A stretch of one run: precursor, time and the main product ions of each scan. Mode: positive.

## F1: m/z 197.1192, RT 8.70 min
m/z,int
131.0007,1.00
149.0119,0.96
167.0232,0.78
81.0690,0.42
112.0290,0.26
197.1205,0.25
149.1296,0.16
95.0868,0.16
142.9623,0.15
134.9936,0.15
111.1116,0.14
171.0189,0.14
91.0566,0.13
121.1034,0.13

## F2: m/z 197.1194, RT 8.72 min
m/z,int
167.0227,1.00
149.0115,0.60
131.0020,0.52
95.0863,0.24
81.0715,0.15
197.1205,0.13
121.1035,0.12
109.0954,0.11
190.0400,0.10
123.1113,0.08
122.1067,0.07
137.1036,0.07
168.0969,0.07
83.0812,0.06

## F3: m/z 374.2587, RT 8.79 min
m/z,int
374.2592,1.00
149.0136,0.44
167.0195,0.32
109.1030,0.28
263.2336,0.26
149.1361,0.25
206.1199,0.24
255.0801,0.23
357.2215,0.22
135.1186,0.21
337.2727,0.21
93.0723,0.21
329.2119,0.21
181.1172,0.19

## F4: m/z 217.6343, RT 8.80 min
m/z,int
206.1233,1.00
197.1258,0.68
192.1245,0.44
131.0005,0.29
149.0110,0.23
193.1199,0.18
167.0231,0.15
183.1133,0.15
136.9260,0.12
197.0721,0.12
193.0487,0.11
174.0986,0.11
191.1144,0.10
197.0965,0.09

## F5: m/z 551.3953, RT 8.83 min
m/z,int
374.2589,1.00
374.7600,0.40
337.2061,0.24
551.3975,0.13
375.2638,0.10
197.1212,0.08
206.1273,0.08
355.2181,0.07
243.1436,0.07
394.7735,0.05
130.9994,0.05
319.1950,0.04
338.2101,0.04
263.2306,0.04

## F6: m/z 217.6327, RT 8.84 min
m/z,int
206.1245,1.00
197.1176,0.65
149.0135,0.42
167.0224,0.32
131.0003,0.19
81.0708,0.11
95.0879,0.08
109.1005,0.07
123.1151,0.07
132.0069,0.06
150.0153,0.05
79.0551,0.05
112.9912,0.05
207.1225,0.04

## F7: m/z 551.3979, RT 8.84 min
m/z,int
374.2584,1.00
374.7603,0.50
337.2038,0.23
551.3979,0.14
375.2618,0.10
206.1261,0.10
319.1945,0.07
197.1209,0.07
355.2169,0.06
243.1450,0.05
131.0016,0.04
338.2065,0.04
263.2384,0.03
394.7703,0.03

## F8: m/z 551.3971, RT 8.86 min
m/z,int
374.2584,1.00
374.7611,0.44
337.2046,0.37
551.3985,0.11
206.1240,0.11
375.2605,0.08
197.1193,0.08
149.0115,0.07
338.2081,0.06
243.1409,0.06
131.0029,0.06
319.1950,0.05
394.7746,0.04
355.2202,0.03

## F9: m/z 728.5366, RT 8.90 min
m/z,int
377.2660,1.00
374.2577,0.29
551.3956,0.19
378.2708,0.15
551.8986,0.15
374.7605,0.11
337.2048,0.07
552.3966,0.03
375.2625,0.03

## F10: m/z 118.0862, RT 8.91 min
m/z,int
118.0864,1.00
76.9338,0.03

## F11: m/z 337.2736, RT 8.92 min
m/z,int
197.1168,1.00
335.1449,0.67
227.0564,0.66
317.1805,0.59
263.2367,0.44
180.1001,0.37
167.0235,0.35
335.1879,0.35
189.0076,0.33
195.0232,0.31
174.9930,0.30
167.1495,0.29
205.0143,0.27
219.0693,0.27

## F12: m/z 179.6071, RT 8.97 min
m/z,int
168.0978,1.00
177.1049,0.48
168.0753,0.17
178.1054,0.17
109.0996,0.16
95.0908,0.15
142.0673,0.14
140.0833,0.12
151.0698,0.12
155.1017,0.12
152.0688,0.11
121.0987,0.10
147.0632,0.10
159.1086,0.10

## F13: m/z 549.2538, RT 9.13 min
m/z,int
549.2515,1.00
521.2476,0.16
433.2014,0.14
421.2341,0.10
420.2226,0.09
449.2298,0.07
493.2545,0.07
531.2950,0.07
434.2487,0.06
547.3374,0.06
447.2252,0.06
184.0704,0.06
532.2987,0.06
419.2003,0.05

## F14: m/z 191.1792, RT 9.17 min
m/z,int
191.1757,1.00
171.9895,0.14
122.1033,0.14
96.0883,0.13
126.9604,0.12
178.9915,0.11
95.0922,0.11
127.9606,0.10
113.9421,0.08
157.9648,0.08
135.1191,0.08
168.9817,0.08
148.9579,0.07

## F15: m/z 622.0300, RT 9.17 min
m/z,int
622.0265,1.00
155.0100,0.32
540.0128,0.17
137.0587,0.16
619.3799,0.16
558.0102,0.14
531.3237,0.12
559.3391,0.11
591.8250,0.11
559.2994,0.10
191.1802,0.10
476.0009,0.10
619.4788,0.10
295.9761,0.09

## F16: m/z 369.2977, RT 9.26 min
m/z,int
369.2974,1.00
311.1850,0.16
329.1951,0.13
117.9985,0.07
173.1266,0.07
335.6707,0.07
340.0999,0.07
367.2541,0.07
363.3829,0.06
274.1037,0.06
339.2142,0.06
359.1728,0.06
149.1321,0.05
179.1808,0.05

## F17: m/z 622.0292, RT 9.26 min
m/z,int
622.0280,1.00
619.3502,0.20
540.0365,0.09
540.0079,0.09
571.4309,0.09
313.2081,0.08
318.1325,0.07
477.9840,0.07
619.4287,0.07
155.0051,0.07
345.1415,0.07
232.1323,0.07
237.1225,0.06
331.9511,0.06

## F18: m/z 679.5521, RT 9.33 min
m/z,int
349.2710,1.00
353.2672,0.64
350.2735,0.31
351.2277,0.04
354.2650,0.03
537.4974,0.03
351.2761,0.03
677.4078,0.03
353.2243,0.03
317.1965,0.03
513.4009,0.02
343.2059,0.02
282.2796,0.02
348.2701,0.02

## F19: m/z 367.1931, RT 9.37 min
m/z,int
367.1983,1.00
317.1963,0.32
365.1407,0.14
329.2216,0.10
359.2833,0.10
81.0704,0.09
155.1298,0.09
309.1540,0.09
219.1344,0.08
169.0543,0.07
261.0465,0.07
147.1152,0.07
188.1543,0.07
259.1544,0.07

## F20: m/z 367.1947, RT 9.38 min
m/z,int
367.1963,1.00
317.1987,0.33
365.1251,0.20
211.0563,0.11
323.2495,0.11
205.2026,0.10
365.2632,0.10
227.0593,0.09
345.1927,0.09
176.0773,0.09
152.9995,0.08
286.7531,0.08
151.0936,0.08
315.9757,0.08

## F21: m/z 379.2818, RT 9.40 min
m/z,int
379.2809,1.00
376.7758,0.14
377.2715,0.06
377.7661,0.04
121.0342,0.03
123.0325,0.03
360.2094,0.03
233.2770,0.03
337.2119,0.03
372.0946,0.03
112.0235,0.03
339.2000,0.03
358.1041,0.03
376.6656,0.02

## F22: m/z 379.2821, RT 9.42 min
m/z,int
379.2822,1.00
376.7784,0.10
377.2768,0.08
112.0282,0.04
377.7796,0.03
340.2245,0.03
357.2294,0.03
223.0466,0.03
339.2238,0.03
353.1916,0.02
103.0230,0.02
151.0074,0.02
131.0048,0.02
155.0104,0.02

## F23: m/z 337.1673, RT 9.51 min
m/z,int
337.1680,1.00
189.0051,0.30
174.9901,0.19
203.0193,0.11
239.0609,0.11
130.9995,0.10
335.1638,0.08
142.9809,0.07
142.9977,0.07
181.0533,0.06
152.9951,0.06
157.0119,0.06
167.0396,0.06
164.9996,0.05

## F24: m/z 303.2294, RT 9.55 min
m/z,int
303.2268,1.00
209.1600,0.10
114.1059,0.07
269.2323,0.07
300.1933,0.06
121.1002,0.05
207.1764,0.05
301.1795,0.05
83.0873,0.05
93.0576,0.05
290.2093,0.05
241.1249,0.04
291.1838,0.04
199.1492,0.04

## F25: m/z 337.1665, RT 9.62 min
m/z,int
337.1685,1.00
189.0061,0.62
174.9900,0.28
203.0197,0.18
335.1576,0.17
243.0580,0.16
155.0020,0.14
190.9940,0.14
97.1013,0.13
161.0165,0.13
176.9874,0.13
183.0308,0.13
131.0004,0.12
225.0367,0.12

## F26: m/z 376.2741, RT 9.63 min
m/z,int
376.2781,1.00
337.1970,0.67
339.2347,0.54
121.0649,0.51
334.1710,0.47
339.1770,0.46
265.2241,0.35
225.0831,0.27
265.2523,0.26
335.1672,0.24
357.2171,0.24
221.0892,0.22
186.9889,0.21
188.9890,0.21

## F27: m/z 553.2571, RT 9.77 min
m/z,int
553.2574,1.00
537.0045,0.23
528.9781,0.11
527.9882,0.11
299.9451,0.06
517.8959,0.06
115.9646,0.05
270.1632,0.05
539.4962,0.05
538.0010,0.05
550.2858,0.05
541.0203,0.05
147.1147,0.05
483.5021,0.05

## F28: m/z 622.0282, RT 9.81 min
m/z,int
622.0240,1.00
477.9872,0.18
619.3685,0.11
495.0120,0.10
619.2686,0.09
370.8126,0.08
540.0047,0.08
593.3364,0.08
455.1759,0.08
574.6355,0.08
151.1129,0.07
131.9545,0.07
149.1329,0.07
157.0876,0.07

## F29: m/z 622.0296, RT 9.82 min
m/z,int
622.0274,1.00
393.9719,0.11
619.3669,0.09
216.9270,0.06
181.0576,0.06
290.9161,0.06
492.7104,0.06
251.0293,0.06
327.9821,0.06
218.1203,0.05
292.9253,0.05
314.2493,0.05
373.9423,0.05
504.0038,0.05

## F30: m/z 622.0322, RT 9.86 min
m/z,int
622.0243,1.00
619.3922,0.19
393.9671,0.16
540.0092,0.15
117.0663,0.13
229.9243,0.12
339.2839,0.11
229.0710,0.10
159.1223,0.09
233.1136,0.09
269.9323,0.09
586.5977,0.09
211.0590,0.08
614.4447,0.08

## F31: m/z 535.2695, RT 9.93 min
m/z,int
535.2692,1.00
142.0268,0.16
461.2328,0.08
506.2309,0.06
463.2705,0.05
476.2592,0.05
469.9897,0.04
447.1804,0.04
447.2147,0.04
433.2392,0.03
434.2411,0.03
419.2267,0.03
447.2555,0.03
449.2692,0.03

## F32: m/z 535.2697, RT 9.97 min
m/z,int
535.2695,1.00
142.0256,0.12
448.2562,0.08
184.0739,0.08
433.2371,0.07
476.2603,0.07
487.2472,0.07
464.2955,0.05
397.3794,0.04
493.2549,0.04
406.2112,0.04
448.2190,0.04
511.0211,0.04
491.1973,0.04

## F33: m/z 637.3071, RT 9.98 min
m/z,int
637.3055,1.00
581.2495,0.56
393.0849,0.26
337.0233,0.20
582.2474,0.18
525.1837,0.17
538.5223,0.11
526.1830,0.08
469.1232,0.07
583.2515,0.07
159.0804,0.06
239.0435,0.06
582.1636,0.06
147.1213,0.05

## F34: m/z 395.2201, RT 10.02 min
m/z,int
367.1961,1.00
372.2033,0.71
349.1882,0.51
189.0039,0.45
174.9894,0.44
177.0023,0.43
331.1796,0.37
173.0080,0.36
184.9858,0.27
351.1715,0.21
369.1957,0.21
373.2128,0.21
395.2168,0.20
313.1634,0.18

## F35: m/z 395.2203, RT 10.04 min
m/z,int
372.2065,1.00
367.1974,0.92
331.1777,0.74
174.9888,0.60
349.1905,0.60
195.0659,0.48
189.0085,0.45
374.2047,0.42
393.2976,0.41
191.0223,0.36
369.1947,0.32
173.0090,0.32
177.0031,0.32
390.2185,0.28

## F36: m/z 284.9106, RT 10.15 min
m/z,int
261.8923,1.00
279.9109,0.88
215.8897,0.86
251.9082,0.83
253.9047,0.71
186.1861,0.59
120.0732,0.57
109.1003,0.53
234.1502,0.53
180.9856,0.50
230.8624,0.50
220.0036,0.45
238.8724,0.45
265.2506,0.45

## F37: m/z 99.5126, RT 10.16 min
m/z,int
97.0079,1.00
97.0288,0.64
89.0000,0.30
92.9479,0.19
88.0148,0.13

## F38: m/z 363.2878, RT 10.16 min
m/z,int
363.2886,1.00
297.1531,0.19
345.6547,0.15
209.0566,0.15
290.2951,0.14
116.9790,0.13
249.1484,0.12
361.1429,0.12
121.1012,0.11
174.9872,0.11
161.9692,0.10
334.8032,0.10
360.2509,0.10
202.9286,0.09

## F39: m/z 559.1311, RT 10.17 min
m/z,int
559.1281,1.00
373.1036,0.26
371.0998,0.21
412.3708,0.20
372.1012,0.20
145.0471,0.12
225.0719,0.12
557.2542,0.12
219.2145,0.10
188.1599,0.10
149.1379,0.10
209.0111,0.08
226.1229,0.08
227.0462,0.08

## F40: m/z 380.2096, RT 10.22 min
m/z,int
357.1919,1.00
339.1822,0.70
203.0207,0.55
189.0059,0.38
185.0095,0.36
358.2009,0.33
199.0239,0.33
359.1996,0.30
337.1770,0.30
174.9883,0.29
341.1823,0.24
199.0023,0.23
378.3009,0.22
335.1433,0.21

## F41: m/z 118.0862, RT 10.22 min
m/z,int
118.0868,1.00
112.9510,0.03

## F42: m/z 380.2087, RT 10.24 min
m/z,int
357.1914,1.00
189.0068,0.49
339.1825,0.42
174.9904,0.39
359.1871,0.29
358.1939,0.20
167.0330,0.16
378.2988,0.15
241.0751,0.15
213.0387,0.14
185.0105,0.14
203.0212,0.14
341.1745,0.11
140.9831,0.11

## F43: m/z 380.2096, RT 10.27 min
m/z,int
357.1917,1.00
339.1815,0.28
189.0055,0.26
174.9872,0.23
359.1896,0.17
203.0204,0.15
199.0269,0.12
213.0376,0.11
190.9992,0.10
237.1093,0.10
358.1987,0.10
341.1897,0.09
177.0049,0.09
153.0251,0.09

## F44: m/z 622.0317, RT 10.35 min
m/z,int
622.0294,1.00
475.9953,0.11
619.3630,0.09
292.9210,0.06
619.4076,0.06
541.1368,0.06
381.2976,0.06
540.0001,0.06
264.9305,0.05
247.9394,0.05
558.0156,0.05
267.9336,0.05
595.4127,0.05
357.1871,0.04

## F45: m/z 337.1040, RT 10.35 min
m/z,int
337.1014,1.00
331.2223,0.22
335.3025,0.21
315.1559,0.17
170.9906,0.17
327.2181,0.17
253.0849,0.16
181.0498,0.13
247.1283,0.13
197.0511,0.12
270.0750,0.12
291.8734,0.12
152.9853,0.12
157.0256,0.12

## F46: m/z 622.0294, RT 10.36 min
m/z,int
622.0315,1.00
455.9885,0.17
619.4139,0.15
117.0895,0.12
140.0644,0.10
619.3644,0.09
287.9524,0.09
336.1820,0.09
475.9741,0.09
229.9566,0.09
119.0790,0.08
540.0090,0.08
257.0855,0.07
291.9481,0.07

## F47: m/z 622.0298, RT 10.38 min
m/z,int
622.0311,1.00
619.3737,0.25
339.1861,0.11
285.9566,0.09
354.1947,0.09
413.9771,0.09
372.9048,0.09
189.0083,0.07
619.9075,0.07
619.4352,0.07
603.4577,0.06
290.9229,0.06
558.0074,0.06
411.9862,0.06

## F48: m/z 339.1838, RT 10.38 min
m/z,int
337.1066,1.00
203.0256,0.24
185.0138,0.21
337.1575,0.19
195.0648,0.16
132.1212,0.15
142.9994,0.15
237.1163,0.15
337.2629,0.15
300.7151,0.14
337.0562,0.14
232.0530,0.14
151.0073,0.12
232.9304,0.12

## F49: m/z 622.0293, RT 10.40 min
m/z,int
622.0276,1.00
619.3586,0.18
619.4099,0.15
540.0068,0.08
618.4948,0.08
182.0426,0.07
283.0475,0.07
619.4873,0.07
477.9711,0.06
620.4188,0.06
450.9041,0.05
291.9388,0.05
413.9752,0.05
224.1405,0.05

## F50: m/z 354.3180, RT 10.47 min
m/z,int
331.3019,1.00
117.0731,0.16
331.2495,0.15
101.0617,0.14
147.1163,0.13
324.2021,0.13
313.3111,0.12
257.2217,0.11
331.2723,0.11
118.0744,0.11
263.8213,0.11
333.7164,0.10
79.0224,0.10
121.1005,0.10

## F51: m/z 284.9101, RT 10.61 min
m/z,int
261.8949,1.00
279.9074,0.58
243.8959,0.55
233.8994,0.46
85.0995,0.35
220.8693,0.30
262.8961,0.28
283.0962,0.25
278.1104,0.24
283.2725,0.24
191.9909,0.23
192.8721,0.22
210.8799,0.22
234.8955,0.22

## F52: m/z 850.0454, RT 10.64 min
m/z,int
808.0061,1.00
850.0500,0.43
809.0004,0.18
675.9792,0.17
583.9780,0.11
177.0862,0.09
295.2203,0.09
652.2408,0.09
838.4243,0.09
541.0811,0.08
605.5565,0.08
293.0585,0.08
625.3537,0.08
448.7607,0.08

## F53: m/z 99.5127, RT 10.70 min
m/z,int
97.0093,1.00
79.0034,0.15

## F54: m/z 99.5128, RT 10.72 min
m/z,int
97.0095,1.00
98.0060,0.37
96.9396,0.28

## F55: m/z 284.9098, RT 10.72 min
m/z,int
261.8927,1.00
212.8790,0.25
281.9075,0.22
279.9071,0.22
261.0098,0.21
190.0016,0.20
283.2839,0.18
263.8888,0.17
243.8865,0.16
210.8869,0.14
254.9079,0.12
263.8206,0.12
151.1508,0.12
251.9007,0.12

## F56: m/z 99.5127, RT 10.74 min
m/z,int
88.0061,1.00
97.0080,0.88
98.0114,0.64
97.1226,0.42
89.0041,0.40
78.9972,0.15

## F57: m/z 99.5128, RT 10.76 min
m/z,int
97.0098,1.00
98.0059,0.25
74.9371,0.08
87.0147,0.06

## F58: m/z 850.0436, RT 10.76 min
m/z,int
807.9907,1.00
850.0421,0.40
809.0106,0.21
675.9813,0.11
847.5255,0.10
162.9041,0.10
397.1998,0.10
282.2018,0.09
556.3519,0.09
846.5816,0.09
175.9907,0.09
210.0394,0.09
563.9739,0.09
413.2010,0.09

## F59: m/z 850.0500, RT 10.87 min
m/z,int
808.0023,1.00
850.0425,0.46
299.2584,0.12
656.0100,0.12
676.0041,0.12
808.9965,0.11
847.4380,0.10
847.6182,0.10
320.9295,0.09
238.1105,0.09
264.2794,0.09
291.2110,0.09
718.5031,0.09
246.0739,0.08

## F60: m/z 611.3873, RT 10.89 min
m/z,int
611.3887,1.00
608.9172,0.18
609.4153,0.12
87.0418,0.11
177.0517,0.08
287.1832,0.05
99.0786,0.05
590.4110,0.04
485.0553,0.04
145.0285,0.04
172.0989,0.04
608.8362,0.04
609.3379,0.04
201.1260,0.04

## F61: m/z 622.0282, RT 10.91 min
m/z,int
622.0302,1.00
619.3685,0.13
125.9906,0.08
540.0022,0.08
222.0853,0.08
168.0630,0.08
620.4448,0.07
289.9438,0.07
348.2503,0.07
620.4040,0.07
221.1457,0.07
290.9241,0.07
417.3777,0.07
619.8887,0.07

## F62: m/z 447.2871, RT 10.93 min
m/z,int
447.2838,1.00
445.2407,0.26
427.3595,0.14
428.3736,0.13
445.3217,0.13
165.0915,0.12
188.0406,0.08
348.7953,0.08
445.3531,0.07
181.0512,0.07
430.8545,0.07
439.2733,0.07
119.0855,0.06
149.0938,0.06

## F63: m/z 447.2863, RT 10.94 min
m/z,int
447.2889,1.00
155.0118,0.16
183.0445,0.14
445.2505,0.13
445.3696,0.08
109.0993,0.08
164.1184,0.06
445.4053,0.06
202.0161,0.06
445.7177,0.05
95.0830,0.05
107.0845,0.05
243.0957,0.05
428.3678,0.05

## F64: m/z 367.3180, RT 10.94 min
m/z,int
367.3214,1.00
365.3017,0.48
365.1210,0.19
365.1980,0.17
365.2543,0.16
365.3449,0.13
199.0256,0.11
284.8143,0.10
365.0829,0.10
174.9905,0.10
209.0218,0.10
99.1151,0.09
324.1636,0.09
344.1678,0.08

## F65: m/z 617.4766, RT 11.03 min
m/z,int
617.4735,1.00
270.2745,0.11
415.0365,0.07
614.4500,0.07
563.1968,0.06
615.4711,0.06
580.1034,0.06
360.0292,0.05
319.2272,0.05
223.0596,0.05
320.2941,0.05
615.3748,0.05
563.0822,0.04
330.2453,0.04

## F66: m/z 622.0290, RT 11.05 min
m/z,int
619.0973,1.00
622.0291,0.96
620.0926,0.37
618.4830,0.18
620.4056,0.16
540.0048,0.11
619.4755,0.11
619.0070,0.11
619.3798,0.11
558.0167,0.10
288.9966,0.08
619.3359,0.06
290.9247,0.06
198.9100,0.06

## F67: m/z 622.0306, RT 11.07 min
m/z,int
619.0994,1.00
622.0330,0.92
620.0961,0.38
619.3768,0.17
87.0443,0.11
620.0220,0.07
620.4134,0.07
331.9476,0.06
244.9252,0.06
411.3834,0.06
269.9333,0.06
556.5231,0.05
189.0656,0.05
323.2556,0.05

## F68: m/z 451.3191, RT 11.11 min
m/z,int
183.0401,1.00
123.0442,0.31
155.0092,0.30
97.1035,0.18
202.8670,0.15
449.3945,0.14
432.3856,0.13
143.9643,0.12
124.9979,0.11
173.0294,0.11
185.0565,0.11
404.7614,0.11
264.1079,0.10
443.7168,0.10

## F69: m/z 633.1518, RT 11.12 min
m/z,int
633.1514,1.00
373.1015,0.15
299.0687,0.14
223.0629,0.14
374.1009,0.14
225.0420,0.12
301.0580,0.12
631.4572,0.11
87.0431,0.09
117.0901,0.09
357.0732,0.09
300.0610,0.09
355.0626,0.08
629.4550,0.08

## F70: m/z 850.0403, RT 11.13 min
m/z,int
807.9996,1.00
850.0437,0.47
808.9962,0.15
299.9250,0.11
807.9020,0.10
807.7203,0.10
374.0771,0.08
656.0137,0.08
292.3614,0.08
497.7924,0.07
846.5505,0.07
339.9474,0.07
248.9195,0.07
482.0139,0.07

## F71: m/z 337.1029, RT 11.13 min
m/z,int
298.3073,1.00
337.1048,0.64
299.3156,0.43
136.0617,0.13
199.9285,0.13
261.0244,0.11
281.6924,0.11
303.3102,0.10
229.0503,0.09
123.0065,0.09
174.1258,0.08
185.0110,0.08
335.2868,0.07
316.0268,0.06

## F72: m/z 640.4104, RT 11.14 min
m/z,int
640.4077,1.00
638.4310,0.23
637.9267,0.19
599.4285,0.11
87.0436,0.10
617.4113,0.07
600.4550,0.06
200.1213,0.05
623.4678,0.05
399.2405,0.04
180.8792,0.04
198.1373,0.03
148.8344,0.03
573.3605,0.03

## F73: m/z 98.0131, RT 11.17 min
m/z,int
88.0066,1.00

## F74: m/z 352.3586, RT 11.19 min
m/z,int
352.3571,1.00
350.3123,0.21
331.2989,0.19
77.0047,0.10
350.2644,0.08
350.1981,0.08
117.0745,0.08
166.0865,0.08
153.1275,0.07
290.2151,0.07
137.1279,0.07
88.0965,0.06
288.1523,0.06
89.0465,0.06

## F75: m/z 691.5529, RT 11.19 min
m/z,int
355.2620,1.00
356.2694,0.30
373.2765,0.18
637.5110,0.13
638.5411,0.11
689.4644,0.09
213.1653,0.09
161.1295,0.08
159.1197,0.07
145.1050,0.07
171.1158,0.06
245.1519,0.06
392.2833,0.06
689.5087,0.06

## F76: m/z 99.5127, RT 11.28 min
m/z,int
97.0102,1.00
92.9458,0.19
83.9990,0.15
88.0050,0.14

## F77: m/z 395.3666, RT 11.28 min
m/z,int
395.3678,1.00
133.1008,0.13
351.8392,0.12
95.0862,0.11
81.0686,0.11
145.1013,0.10
147.1121,0.10
131.0905,0.08
289.2937,0.07
364.7303,0.07
184.0771,0.07
93.0729,0.06
363.2950,0.06
280.2083,0.06

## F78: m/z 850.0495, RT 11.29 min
m/z,int
807.9916,1.00
675.9805,0.31
245.9293,0.14
275.9273,0.13
288.1592,0.12
360.2282,0.12
415.8227,0.12
184.0768,0.12
184.0474,0.11
306.2369,0.11
375.1812,0.11
425.2494,0.11
97.0629,0.11
120.0814,0.10

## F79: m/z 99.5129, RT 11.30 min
m/z,int
97.0086,1.00
88.0043,0.62
96.9853,0.28

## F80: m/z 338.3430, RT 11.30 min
m/z,int
338.3428,1.00
97.1009,0.12
97.0697,0.12
181.1655,0.11
170.1515,0.11
135.1141,0.10
254.2747,0.10
303.3022,0.08
209.1887,0.08
220.2083,0.08
321.3162,0.07
184.0741,0.06
322.3177,0.06
226.2202,0.06

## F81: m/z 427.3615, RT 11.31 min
m/z,int
427.3569,1.00
93.0691,0.14
95.0864,0.12
121.0980,0.11
189.1261,0.09
241.1957,0.09
302.8113,0.09
176.9863,0.08
218.1591,0.08
201.1615,0.08
269.0364,0.07
425.3582,0.07
100.0721,0.07
147.1181,0.07

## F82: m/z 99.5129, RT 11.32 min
m/z,int
97.0098,1.00
98.0075,0.24
88.0067,0.21
89.0019,0.20
88.0395,0.09

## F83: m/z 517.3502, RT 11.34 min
m/z,int
517.3491,1.00
515.3043,0.12
257.9997,0.09
515.3529,0.08
115.9331,0.07
473.3565,0.07
471.4898,0.06
332.8316,0.06
472.0645,0.05
476.8267,0.05
515.4523,0.05
219.0470,0.05
368.7843,0.05
432.1396,0.05

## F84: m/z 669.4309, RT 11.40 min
m/z,int
669.4313,1.00
666.9505,0.25
667.4563,0.17
87.0435,0.09
617.4052,0.03
401.2678,0.02
109.1003,0.02
204.1298,0.02
184.0706,0.02
200.1055,0.02
461.3129,0.02
659.4495,0.02
297.9167,0.02
324.8142,0.02

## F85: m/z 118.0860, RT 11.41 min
m/z,int
118.0878,1.00
112.9520,0.04
104.9371,0.03

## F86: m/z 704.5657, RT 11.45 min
m/z,int
542.5171,1.00
524.5102,0.70
543.5178,0.41
270.2718,0.31
184.0725,0.31
506.4906,0.30
525.5032,0.25
544.5272,0.21
252.2648,0.19
282.2826,0.14
575.4520,0.14
175.1376,0.14
284.2894,0.13
235.1320,0.13

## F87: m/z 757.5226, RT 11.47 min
m/z,int
757.5186,1.00
755.5363,0.13
755.0432,0.08
756.0113,0.04
184.0836,0.04
133.1005,0.04
197.1142,0.04
339.2890,0.03
754.0556,0.03
186.1036,0.03
234.1750,0.03
755.4836,0.03
81.0323,0.02
289.0964,0.02

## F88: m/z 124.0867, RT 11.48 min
m/z,int
124.0874,1.00
116.9697,0.15

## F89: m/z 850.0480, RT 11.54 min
m/z,int
808.0001,1.00
850.0416,0.41
809.0136,0.28
563.9763,0.14
184.0733,0.13
846.5621,0.13
275.2028,0.11
543.9492,0.11
437.9520,0.10
846.1211,0.10
228.0852,0.09
184.1745,0.08
192.1786,0.08
194.0130,0.08

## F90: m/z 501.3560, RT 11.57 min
m/z,int
501.3555,1.00
148.0119,0.49
499.3353,0.23
284.8199,0.12
149.0244,0.11
120.0635,0.10
499.3082,0.10
466.3333,0.09
175.1307,0.09
417.8783,0.09
400.2373,0.08
123.1068,0.08
453.7507,0.08
167.0298,0.07

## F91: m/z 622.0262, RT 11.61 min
m/z,int
622.0322,1.00
619.3653,0.27
619.4976,0.15
295.2114,0.10
620.4254,0.09
212.9153,0.09
618.4050,0.08
347.2505,0.08
603.4570,0.08
348.2583,0.08
585.0424,0.07
247.9275,0.07
280.2336,0.07
291.9396,0.07

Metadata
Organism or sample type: Mus musculus
Mass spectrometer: maXis
Sample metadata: material: feces
Title: CalTech murine model autism study
Tags: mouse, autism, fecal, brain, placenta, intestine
